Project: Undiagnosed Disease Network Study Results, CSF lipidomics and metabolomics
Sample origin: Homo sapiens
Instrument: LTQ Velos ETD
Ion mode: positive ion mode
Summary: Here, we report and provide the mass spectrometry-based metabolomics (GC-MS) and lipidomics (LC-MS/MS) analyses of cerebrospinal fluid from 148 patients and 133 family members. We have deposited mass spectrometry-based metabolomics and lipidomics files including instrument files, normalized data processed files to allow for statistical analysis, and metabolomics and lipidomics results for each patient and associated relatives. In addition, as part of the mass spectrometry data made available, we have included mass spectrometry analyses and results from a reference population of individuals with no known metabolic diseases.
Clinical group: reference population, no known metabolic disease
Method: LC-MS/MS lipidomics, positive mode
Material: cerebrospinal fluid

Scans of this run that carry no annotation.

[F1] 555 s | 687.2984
198.993 197
239.048 25
331.087 242
387.150 657
519.112 148
575.174 786
631.237 999
687.300 234

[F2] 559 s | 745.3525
313.391 41
383.256 44
477.432 26
489.513 67
503.534 32
504.289 29
571.155 36
599.361 32
615.404 44
641.219 24
651.434 60
653.268 26
657.356 29
660.343 44
663.034 26
671.443 26
685.205 204
686.303 39
687.281 103
701.502 115
702.586 118
706.656 31
708.528 39
709.523 59
715.327 37
716.085 35
727.516 999
728.608 526

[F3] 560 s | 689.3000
198.993 78
200.990 169
239.047 29
245.095 20
331.087 56
332.090 52
333.084 211
387.150 107
388.154 165
389.147 572
520.114 36
521.109 140
575.176 54
576.178 198
577.172 784
631.233 30
632.241 282
633.235 999
689.299 242

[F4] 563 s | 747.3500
177.082 67
547.363 65
599.165 57
605.562 60
613.117 132
617.514 59
619.489 60
641.606 71
649.443 58
656.532 78
661.915 140
663.051 79
670.519 71
672.920 66
684.288 74
685.410 57
686.693 74
687.426 191
688.580 121
689.397 89
702.707 75
703.465 90
711.178 135
715.604 80
728.428 109
729.545 999
730.544 557
739.211 736

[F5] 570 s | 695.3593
184.084 999
185.006 189
327.240 50
353.196 42
365.111 61
413.122 45
440.316 46
451.282 40
457.246 53
493.242 41
509.440 49
521.296 45
581.242 37
610.211 64
613.523 67
619.492 49
621.328 38
635.235 194
637.341 258
639.412 92
651.577 89
656.974 74
659.515 52
663.709 47
675.371 51
677.397 198
678.484 45
693.771 57

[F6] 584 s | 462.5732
117.077 21
143.082 420
144.066 59
145.072 999
162.099 104

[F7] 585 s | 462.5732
143.049 312
144.188 20
145.041 764
146.016 29
429.515 51
430.515 560
444.483 136
445.503 999

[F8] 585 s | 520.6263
460.317 29
461.449 33
462.543 999
463.364 30
502.461 100
503.340 290
511.897 35
514.484 32

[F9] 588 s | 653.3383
117.010 90
165.032 71
181.026 197
241.063 93
245.094 50
281.134 29
297.129 51
309.278 48
311.140 40
323.177 39
329.096 45
353.188 296
354.191 265
355.195 114
367.202 48
369.183 999
383.197 51
391.107 54
401.209 36
409.062 38
447.171 453
512.402 42
540.236 43
541.164 172
596.298 212
597.280 300
621.313 85
653.344 648

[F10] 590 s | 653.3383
353.321 20
369.178 999
447.158 272
593.350 29
595.360 30
596.406 61
597.278 359
621.415 26
635.397 23
636.456 36

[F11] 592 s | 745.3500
126.929 43
133.086 286
152.997 40
176.991 39
177.112 116
186.232 35
188.945 36
192.837 40
229.067 36
248.833 56
256.164 49
278.008 44
291.031 41
319.337 45
360.167 35
387.151 47
453.993 41
487.545 39
511.982 44
515.468 36
540.364 38
575.172 58
631.238 617
656.920 51
687.301 999
700.720 38
745.349 201

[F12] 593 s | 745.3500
687.293 999
727.555 319
728.593 286

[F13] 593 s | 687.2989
147.117 29
198.993 308
239.048 38
245.095 24
275.025 25
331.087 355
387.150 828
388.154 46
519.112 198
575.175 923
576.178 76
631.238 999
632.243 88
687.301 189

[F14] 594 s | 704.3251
569.056 33
686.708 90
687.333 999
695.292 425
696.028 107

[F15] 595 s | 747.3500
687.271 193
688.283 549
689.269 999
729.661 62
730.594 51
739.043 62

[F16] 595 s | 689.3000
147.117 20
198.993 74
200.990 167
239.047 31
331.087 54
332.090 52
333.084 199
387.150 118
388.154 150
389.147 572
520.115 39
521.109 139
575.176 59
576.178 210
577.172 721
631.235 30
632.241 288
633.235 999
689.299 230

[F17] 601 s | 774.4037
551.252 26
560.352 39
565.594 21
653.709 25
671.302 76
683.651 22
685.385 24
687.307 999
689.384 56
697.633 90
701.792 30
710.292 43
714.287 57
716.221 55
718.523 25
728.884 22
730.869 25
738.218 55
756.492 115
757.653 154

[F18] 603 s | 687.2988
147.117 22
198.993 198
239.047 23
331.087 230
387.150 678
519.111 143
575.174 793
631.237 999
687.300 234

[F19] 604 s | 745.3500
354.277 25
639.627 23
641.980 26
660.079 34
685.251 37
687.302 999
699.612 28
701.193 29
706.885 24
709.501 23
713.687 26
727.535 436
728.573 244

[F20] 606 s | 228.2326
109.140 40
116.082 49
129.162 21
130.078 20
136.967 26
144.137 25
155.204 20
169.102 58
170.139 39
193.154 918
210.173 182
211.163 999

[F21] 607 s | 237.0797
104.129 286
105.137 37
109.142 80
110.992 47
121.142 36
125.148 34
137.174 72
149.194 67
151.065 24
160.122 29
172.174 54
173.140 34
177.147 209
179.217 157
180.099 37
195.191 53
201.255 84
205.122 32
209.208 70
219.153 999
220.119 58

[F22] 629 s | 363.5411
90.126 999
169.058 199
216.799 216
262.282 252
280.942 222
304.358 191

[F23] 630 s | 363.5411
89.106 108
99.117 367
106.122 108
116.049 86
149.060 271
179.184 143
181.210 95
187.239 103
195.224 237
196.042 91
205.172 111
208.989 154
219.198 89
247.201 540
267.236 140
275.177 245
276.311 84
281.342 185
289.294 170
303.324 227
305.118 229
306.200 203
307.140 228
318.949 171
327.315 98
331.260 81
335.274 116
347.339 999

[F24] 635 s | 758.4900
219.058 85
281.036 114
374.183 329
407.113 49
429.086 101
503.214 170
504.303 100
505.190 999
540.619 51
568.352 69
672.705 131
673.597 175
677.250 55
681.479 59
697.460 119
698.444 238
699.760 398
700.943 339
702.324 214
714.414 58
715.386 91
720.788 72
723.420 85
731.368 63
739.530 99
740.404 156
741.395 457
743.284 55

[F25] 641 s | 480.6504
116.101 8
133.128 31
134.134 349
135.140 10
162.143 83
163.150 72
167.994 22
179.170 11
180.176 134
480.651 999

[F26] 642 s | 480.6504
133.083 48
134.086 680
135.079 74
162.107 58
163.213 85
168.027 61
180.213 124
389.651 268
420.329 26
421.201 42
422.192 30
439.316 26
462.047 611
462.664 924
463.513 999
464.554 49

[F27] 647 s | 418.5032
98.976 40
116.053 182
172.116 112
357.440 89
375.452 31
376.457 999
377.460 254

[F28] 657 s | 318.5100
81.058 39
96.072 99
111.135 999
112.154 127
124.143 37
128.156 82
133.173 41
153.171 34
169.192 74
192.199 46
272.319 32

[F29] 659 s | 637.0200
144.156 38
180.839 37
186.989 43
187.881 41
252.929 42
315.283 50
329.244 398
330.247 362
337.026 64
393.089 100
445.182 44
469.120 50
525.182 334
581.243 999
620.280 46

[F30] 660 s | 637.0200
323.333 22
329.311 98
330.286 95
525.209 45
579.069 22
581.221 999
582.423 22
601.540 26
619.411 79
628.942 49

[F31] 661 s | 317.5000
123.039 119
149.152 315
174.075 195
205.215 250
273.037 123
279.349 173
281.124 154
285.359 128
298.905 999
315.319 171

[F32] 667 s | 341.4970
74.074 219
123.085 107
137.177 104
139.143 113
169.175 80
171.048 110
181.072 90
183.196 87
185.085 84
193.142 84
195.138 115
197.018 85
198.964 79
209.119 316
237.176 100
240.962 85
253.134 212
257.079 117
267.157 237
279.129 123
281.156 400
283.029 141
285.276 141
295.239 132
299.261 137
305.317 191
323.176 999
324.187 96

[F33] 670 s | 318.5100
95.118 999
106.145 59
109.038 59
110.142 144
123.954 42
138.164 148
158.156 42
191.235 138
216.232 40
272.306 65
278.696 42
300.266 51
301.294 91

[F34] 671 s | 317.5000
121.161 432
142.148 555
166.127 250
181.140 447
214.152 400
256.788 571
259.092 291
266.801 306
281.315 316
297.111 474
297.984 318
298.963 999

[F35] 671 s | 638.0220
117.847 132
133.085 216
142.938 122
228.970 123
281.067 113
301.301 143
311.298 157
337.232 121
346.089 113
372.803 118
393.087 308
430.460 120
525.176 538
526.182 341
538.391 118
581.244 882
582.248 999

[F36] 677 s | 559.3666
153.182 147
199.205 291
221.167 131
240.891 332
253.276 202
297.286 121
327.283 318
341.276 160
343.353 179
352.688 136
353.310 142
369.142 162
371.370 195
407.186 139
415.904 120
439.404 207
499.044 658
501.274 356
501.942 137
503.316 897
510.387 161
523.163 125
523.979 200
535.199 135
540.833 384
541.500 999
542.366 861
551.034 150

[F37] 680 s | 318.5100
80.113 53
95.087 999
96.085 161
110.002 88
113.117 53
150.151 112
261.113 42
267.736 56
270.337 98
273.849 56
277.194 43

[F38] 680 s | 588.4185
169.021 141
269.023 127
270.120 167
327.053 128
330.137 131
368.965 125
487.244 131
500.298 235
501.287 546
502.440 181
503.269 302
511.397 196
512.315 180
525.038 177
526.486 124
527.846 403
529.250 244
530.175 284
543.698 160
544.579 161
545.472 199
553.320 333
556.298 211
558.046 150
569.522 605
570.427 939
571.357 999
579.452 187

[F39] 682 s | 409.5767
108.129 59
109.089 999
110.106 21
376.668 424
390.745 25

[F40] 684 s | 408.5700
107.093 28
108.096 554
109.102 999

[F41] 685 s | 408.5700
88.114 23
107.071 23
108.115 553
109.085 999
110.090 21
375.660 432
377.166 69
389.935 29

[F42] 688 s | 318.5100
78.043 578
105.132 632
107.092 290
115.071 424
125.159 471
142.155 681
143.173 548
153.086 799
156.952 501
191.136 999
192.193 487
218.170 391
243.280 351
254.307 586
262.119 524
284.760 375
301.166 531

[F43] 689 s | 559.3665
240.999 28
371.287 25
429.222 29
474.264 31
485.298 23
499.225 118
500.398 39
501.418 42
503.242 999
504.208 64
515.382 24
522.520 24
523.544 66
524.369 23
540.710 52
541.461 233
542.428 121
550.436 47

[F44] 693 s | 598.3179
255.074 52
311.143 138
468.172 47
469.142 999
487.073 63
524.278 53
525.203 559
543.192 33
580.524 21
581.323 63

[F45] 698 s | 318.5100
90.075 536
125.148 270
154.164 355
164.143 466
169.218 956
233.289 328
245.309 307
254.231 778
261.105 266
272.898 305
299.919 663
301.276 999

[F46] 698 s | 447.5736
104.071 89
105.077 33
128.082 85
147.099 999
148.103 67

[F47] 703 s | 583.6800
219.195 241
229.186 316
279.225 134
293.123 103
309.223 89
311.314 665
373.194 127
379.038 94
411.190 148
453.352 221
466.018 89
482.162 99
493.504 207
495.351 158
498.369 171
505.377 165
507.420 141
510.370 99
523.567 375
524.630 430
525.677 999
547.243 314
548.183 88
551.671 173
553.253 105
565.292 814
566.392 405
567.534 91

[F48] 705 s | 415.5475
115.054 999

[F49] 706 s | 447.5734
104.071 92
105.077 30
128.082 81
147.099 999
148.103 106

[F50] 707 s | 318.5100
77.109 51
95.124 999
102.097 81
122.060 103
127.095 390
137.171 79
138.039 73
157.153 86
158.155 63
169.008 95
183.237 48
191.210 238
207.228 216
234.246 52
260.079 60
286.046 52
300.033 165
301.227 142

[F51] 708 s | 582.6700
277.144 117
295.002 150
309.209 105
311.351 202
325.050 119
390.105 125
452.439 107
453.263 106
466.207 116
477.299 180
478.760 265
484.198 110
495.296 231
497.088 438
498.363 189
500.855 120
521.415 192
522.323 367
523.144 308
523.916 151
524.709 675
526.212 581
538.065 123
546.788 301
547.448 181
550.352 130
564.515 767
565.506 999
